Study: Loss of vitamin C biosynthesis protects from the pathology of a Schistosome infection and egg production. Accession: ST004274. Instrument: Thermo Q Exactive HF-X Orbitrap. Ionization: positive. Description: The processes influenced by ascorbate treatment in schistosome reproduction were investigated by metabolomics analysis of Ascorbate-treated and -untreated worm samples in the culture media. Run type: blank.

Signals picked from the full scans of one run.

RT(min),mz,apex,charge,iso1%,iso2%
5.94,247.128,6.5e5,-,-,-
5.94,243.052,5.3e5,-,-,-
5.94,114.066,5.0e5,-,-,-
5.96,212.101,1.4e6,-,-,-
5.96,204.134,9.4e5,-,-,-
5.96,114.091,7.6e5,-,-,-
5.96,713.064,7.4e5,-,-,-
5.96,715.061,6.2e5,-,-,-
5.96,106.086,4.3e5,-,-,-
5.96,125.071,3.8e5,-,-,-
5.96,97.076,3.6e5,-,-,-
5.96,454.300,2.7e5,-,-,-
5.96,254.123,2.5e5,-,-,-
5.98,212.102,6.8e5,-,-,-
5.98,80.948,3.6e5,-,-,-
5.99,419.315,2.4e5,-,-,-
5.99,167.089,2.0e5,-,-,-
6.01,115.742,5.6e5,-,-,-
6.01,313.143,3.7e5,-,-,-
6.03,157.097,1.1e6,-,-,-
6.03,129.102,1.1e6,-,-,-
6.03,711.067,6.7e5,-,-,-
6.03,328.160,5.2e5,-,-,-
6.03,576.301,3.9e5,-,-,-
6.05,80.049,8.3e5,-,-,-
6.05,375.097,5.4e5,-,-,-
6.05,96.922,4.6e5,-,-,-
6.05,468.178,4.2e5,-,-,-
6.05,300.470,4.0e5,-,-,-
6.05,115.045,3.7e5,-,-,-
6.05,70.076,3.1e5,-,-,-
6.05,335.105,3.1e5,-,-,-
6.07,115.742,6.6e5,-,-,-
6.07,212.039,4.5e5,-,-,-
6.07,709.070,3.3e5,-,-,-
6.07,98.060,2.6e5,-,-,-
6.09,391.071,6.4e5,-,-,-
6.09,237.108,4.2e5,-,-,-
6.09,117.109,3.3e5,-,-,-
6.09,271.143,3.1e5,-,-,-
